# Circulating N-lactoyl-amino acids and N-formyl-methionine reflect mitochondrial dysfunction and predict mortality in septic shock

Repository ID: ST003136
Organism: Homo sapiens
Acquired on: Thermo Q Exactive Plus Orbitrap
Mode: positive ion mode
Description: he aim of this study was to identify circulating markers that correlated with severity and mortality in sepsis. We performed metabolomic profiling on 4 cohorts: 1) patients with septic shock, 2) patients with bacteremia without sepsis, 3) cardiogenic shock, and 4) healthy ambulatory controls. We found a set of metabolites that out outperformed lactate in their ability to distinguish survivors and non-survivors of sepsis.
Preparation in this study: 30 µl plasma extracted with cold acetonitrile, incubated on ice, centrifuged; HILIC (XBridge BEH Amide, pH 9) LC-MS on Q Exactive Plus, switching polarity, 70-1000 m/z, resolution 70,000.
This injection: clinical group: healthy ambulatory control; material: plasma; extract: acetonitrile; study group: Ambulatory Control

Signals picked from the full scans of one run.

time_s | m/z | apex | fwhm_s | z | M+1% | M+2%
367 | 545.889 | 4.2e5 | 10 | - | - | -
367 | 873.901 | 4.0e5 | 18 | - | - | -
367 | 318.901 | 3.5e5 | 9 | - | - | -
367 | 106.972 | 3.0e5 | 24 | - | - | -
367 | 520.945 | 2.9e5 | 17 | - | - | -
367 | 566.029 | 2.6e5 | 6 | - | - | -
367 | 482.906 | 2.5e5 | 21 | - | - | -
367 | 212.972 | 2.5e5 | 16 | - | - | -
367 | 774.858 | 2.3e5 | 14 | - | - | -
367 | 581.520 | 2.2e5 | 5 | - | - | -
367 | 111.055 | 2.1e5 | 7 | - | - | -
367 | 135.003 | 2.0e5 | 21 | - | - | -
367 | 651.852 | 1.9e5 | 11 | - | - | -
367 | 833.402 | 1.7e5 | 9 | - | - | -
368 | 438.916 | 8.4e5 | 22 | - | - | -
368 | 779.917 | 8.1e5 | 20 | - | - | -
368 | 602.922 | 6.8e5 | 13 | - | - | -
368 | 542.927 | 5.7e5 | 22 | - | - | -
368 | 943.925 | 5.1e5 | 13 | - | - | -
368 | 709.895 | 4.2e5 | 18 | - | - | -
368 | 427.945 | 3.7e5 | 17 | - | - | -
368 | 481.429 | 3.1e5 | 22 | - | - | -
368 | 378.921 | 3.1e5 | 20 | - | - | -
368 | 592.954 | 2.6e5 | 13 | - | - | -
368 | 493.409 | 2.6e5 | 5 | - | - | -
368 | 252.953 | 1.9e5 | 14 | - | - | -
368 | 340.882 | 1.6e5 | 11 | - | - | -
368 | 874.403 | 1.6e5 | 11 | - | - | -
368 | 745.655 | 1.5e5 | 11 | - | - | -
369 | 460.924 | 5.7e5 | 24 | - | - | -
369 | 645.434 | 4.9e5 | 13 | - | - | -
369 | 674.956 | 4.1e5 | 31 | - | - | -
369 | 269.048 | 4.0e5 | 32 | - | - | -
369 | 399.927 | 3.4e5 | 16 | - | - | -
369 | 633.954 | 2.8e5 | 17 | - | - | -
369 | 187.023 | 2.8e5 | 33 | - | - | -
369 | 469.936 | 2.5e5 | 8 | - | - | -
369 | 128.970 | 2.2e5 | 20 | - | - | -
370 | 633.454 | 1.1e6 | 10 | - | - | -
370 | 668.894 | 1.1e6 | 21 | - | - | -
370 | 128.959 | 1.1e6 | 36 | - | - | -
370 | 294.964 | 1.0e6 | 34 | - | - | -
370 | 738.917 | 9.6e5 | 22 | - | - | -
370 | 832.900 | 9.6e5 | 22 | - | - | -
370 | 861.921 | 9.6e5 | 22 | - | - | -
370 | 697.915 | 8.6e5 | 16 | - | - | -
370 | 104.956 | 8.6e5 | 26 | - | - | -
370 | 645.937 | 6.9e5 | 21 | 1 | 29 | -
370 | 768.439 | 6.1e5 | 11 | - | - | -
370 | 105.004 | 5.6e5 | 14 | - | - | -
370 | 563.431 | 5.4e5 | 18 | - | - | -
370 | 251.952 | 5.2e5 | 20 | - | - | -
370 | 522.430 | 4.0e5 | 13 | - | - | -
370 | 555.000 | 3.6e5 | 9 | - | - | -
370 | 739.417 | 3.5e5 | 20 | - | - | -
370 | 268.962 | 3.5e5 | 14 | - | - | -
370 | 698.417 | 3.3e5 | 21 | - | - | -
370 | 786.985 | 3.1e5 | 7 | - | - | -
370 | 104.977 | 2.7e5 | 30 | - | - | -
370 | 128.962 | 2.5e5 | 21 | - | - | -
370 | 187.025 | 2.5e5 | 17 | - | - | -
370 | 268.935 | 2.4e5 | 7 | - | - | -
371 | 809.942 | 7.3e5 | 11 | - | - | -
371 | 902.923 | 6.8e5 | 14 | - | - | -
371 | 727.437 | 6.6e5 | 9 | 2 | 97 | -
371 | 278.944 | 2.6e5 | 26 | - | - | -
371 | 788.935 | 2.3e5 | 15 | - | - | -
371 | 93.667 | 2.0e5 | 6 | - | - | -
371 | 956.405 | 1.9e5 | 9 | - | - | -
371 | 792.402 | 1.7e5 | 10 | - | - | -
371 | 681.942 | 1.5e5 | 7 | - | - | -
372 | 75.444 | 1.1e6 | 7 | - | - | -
372 | 960.964 | 9.6e5 | 8 | - | - | -
372 | 756.459 | 8.3e5 | 10 | - | - | -
372 | 336.986 | 8.0e5 | 9 | - | - | -
372 | 656.914 | 7.3e5 | 22 | - | - | -
372 | 820.920 | 7.0e5 | 20 | - | - | -
372 | 879.462 | 6.7e5 | 8 | - | - | -
372 | 147.022 | 6.5e5 | 34 | - | - | -
372 | 105.029 | 6.3e5 | 11 | - | - | -
372 | 686.436 | 5.9e5 | 16 | - | - | -
372 | 810.916 | 4.9e5 | 13 | - | - | -
372 | 104.981 | 4.9e5 | 11 | - | - | -
372 | 961.467 | 4.6e5 | 7 | - | - | -
372 | 87.218 | 4.5e5 | 8 | - | - | -
372 | 973.446 | 3.7e5 | 8 | 2 | 110 | -
372 | 955.904 | 3.7e5 | 15 | - | - | -
372 | 862.422 | 3.4e5 | 8 | - | - | -
372 | 415.959 | 2.9e5 | 23 | - | - | -
372 | 780.419 | 2.8e5 | 16 | - | - | -
372 | 80.769 | 2.0e5 | 7 | - | - | -
374 | 650.494 | 1.3e6 | 9 | 2 | 41 | -
374 | 849.940 | 1.2e6 | 11 | - | - | -
374 | 660.964 | 1.2e6 | 10 | - | - | -
374 | 785.479 | 1.1e6 | 7 | - | - | -
374 | 732.498 | 1.1e6 | 8 | - | - | -
374 | 518.966 | 1.0e6 | 26 | - | - | -
374 | 592.452 | 1.0e6 | 13 | - | - | -
374 | 786.955 | 9.9e5 | 21 | 1 | 24 | -
374 | 104.957 | 9.2e5 | 6 | - | - | -
374 | 802.018 | 9.1e5 | 7 | - | - | -
374 | 896.002 | 8.8e5 | 7 | 2 | 55 | -
374 | 510.449 | 8.2e5 | 23 | 2 | 49 | -
374 | 638.012 | 7.9e5 | 8 | 2 | 47 | -
374 | 486.488 | 7.3e5 | 8 | 2 | 35 | -
374 | 78.107 | 6.9e5 | 7 | - | - | -
374 | 439.925 | 6.8e5 | 8 | - | - | -
374 | 814.501 | 6.7e5 | 8 | - | - | -
374 | 604.433 | 5.9e5 | 11 | - | - | -
374 | 728.915 | 5.9e5 | 15 | - | - | -
374 | 920.464 | 5.6e5 | 8 | - | - | -
374 | 105.000 | 5.3e5 | 10 | - | - | -
374 | 84.556 | 5.2e5 | 5 | - | - | -
374 | 978.005 | 5.0e5 | 7 | 2 | 65 | -
374 | 884.021 | 4.9e5 | 8 | 2 | 63 | -
374 | 855.503 | 4.9e5 | 7 | - | - | -
374 | 950.960 | 4.8e5 | 10 | - | - | -
374 | 720.516 | 4.4e5 | 6 | - | - | -
374 | 966.022 | 4.1e5 | 7 | - | - | -
374 | 518.014 | 3.7e5 | 7 | - | - | -
374 | 679.515 | 3.4e5 | 7 | - | - | -
374 | 556.008 | 3.3e5 | 6 | - | - | -
374 | 442.950 | 3.3e5 | 8 | - | - | -
374 | 575.977 | 2.7e5 | 7 | - | - | -
374 | 546.955 | 2.6e5 | 7 | - | - | -
374 | 524.952 | 2.4e5 | 9 | - | - | -
374 | 308.990 | 2.2e5 | 15 | - | - | -
374 | 546.983 | 1.9e5 | 7 | - | - | -
374 | 190.003 | 1.9e5 | 15 | - | - | -
375 | 919.964 | 1.4e6 | 8 | - | - | -
375 | 704.953 | 1.3e6 | 11 | 1 | 20 | -
375 | 855.001 | 1.2e6 | 7 | - | - | -
375 | 703.477 | 1.2e6 | 9 | - | - | -
375 | 228.022 | 1.2e6 | 15 | - | - | -
375 | 744.478 | 1.1e6 | 9 | - | - | -
375 | 674.456 | 1.1e6 | 9 | - | - | -
375 | 972.946 | 1.1e6 | 9 | 1 | 38 | -
375 | 826.481 | 1.0e6 | 7 | - | - | -
375 | 931.943 | 9.4e5 | 10 | - | - | -
375 | 838.462 | 9.0e5 | 8 | - | - | -
375 | 715.457 | 8.5e5 | 9 | 2 | 47 | -
375 | 773.499 | 8.0e5 | 8 | - | - | -
375 | 742.967 | 7.2e5 | 13 | - | - | -
375 | 809.440 | 6.4e5 | 10 | - | - | -
375 | 949.485 | 5.3e5 | 6 | 2 | 170 | -
375 | 251.983 | 4.9e5 | 11 | - | - | -
375 | 868.957 | 4.7e5 | 13 | - | - | -
375 | 802.519 | 4.3e5 | 8 | - | - | -
375 | 582.995 | 4.1e5 | 7 | - | - | -
375 | 937.503 | 3.8e5 | 7 | - | - | -
375 | 434.984 | 3.7e5 | 25 | - | - | -
375 | 821.420 | 3.2e5 | 22 | - | - | -
375 | 874.968 | 2.9e5 | 7 | - | - | -
375 | 457.467 | 2.8e5 | 8 | - | - | -
375 | 87.749 | 2.5e5 | 32 | - | - | -
375 | 108.249 | 2.3e5 | 30 | - | - | -
376 | 750.897 | 1.0e6 | 20 | - | - | -
376 | 520.920 | 9.0e5 | 20 | - | - | -
376 | 87.977 | 8.0e5 | 36 | - | - | -
376 | 564.909 | 4.6e5 | 15 | - | - | -
376 | 657.414 | 4.4e5 | 13 | - | - | -
376 | 684.925 | 4.0e5 | 11 | - | - | -
376 | 333.956 | 3.9e5 | 21 | - | - | -
376 | 105.007 | 3.7e5 | 22 | - | - | -
376 | 706.933 | 3.7e5 | 28 | - | - | -
376 | 843.520 | 3.4e5 | 9 | - | - | -
376 | 824.970 | 3.2e5 | 18 | - | - | -
376 | 410.905 | 2.9e5 | 10 | - | - | -
376 | 169.980 | 2.0e5 | 21 | - | - | -
377 | 225.035 | 8.2e5 | 3 | - | - | -
377 | 627.022 | 5.3e5 | 3 | - | - | -
377 | 356.913 | 5.3e5 | 23 | - | - | -
377 | 129.003 | 2.9e5 | 12 | - | - | -
377 | 400.903 | 2.8e5 | 23 | - | - | -
378 | 486.977 | 1.3e6 | 5 | - | - | -
378 | 244.079 | 1.2e6 | 6 | - | - | -
378 | 441.034 | 9.9e5 | 5 | - | - | -
378 | 503.009 | 9.6e5 | 3 | - | - | -
378 | 113.084 | 8.2e5 | 3 | - | - | -
378 | 96.064 | 8.0e5 | 3 | - | - | -
378 | 140.068 | 6.1e5 | 21 | - | - | -
378 | 568.980 | 5.6e5 | 3 | - | - | -
378 | 548.978 | 4.3e5 | 3 | - | - | -
378 | 296.918 | 4.0e5 | 7 | - | - | -
378 | 526.970 | 3.1e5 | 3 | - | - | -
378 | 546.998 | 2.2e5 | 3 | - | - | -
378 | 392.981 | 1.7e5 | 3 | - | - | -
379 | 695.073 | 1.4e6 | 3 | 1 | 59 | 36
379 | 717.055 | 1.0e6 | 3 | 1 | 53 | 31
379 | 155.043 | 7.0e5 | 3 | - | - | -
379 | 353.023 | 3.5e5 | 3 | - | - | -
379 | 375.005 | 3.3e5 | 3 | - | - | -
379 | 740.039 | 3.0e5 | 3 | - | - | -
379 | 185.032 | 2.8e5 | 5 | - | - | -
379 | 165.051 | 2.8e5 | 7 | - | - | -
379 | 173.129 | 2.4e5 | 7 | - | - | -
379 | 78.765 | 1.6e5 | 3 | - | - | -
379 | 72.081 | 1.1e5 | 20 | - | - | -
379 | 82.052 | 1.0e5 | 8 | - | - | -
379 | 122.063 | 1.0e5 | 3 | - | - | -
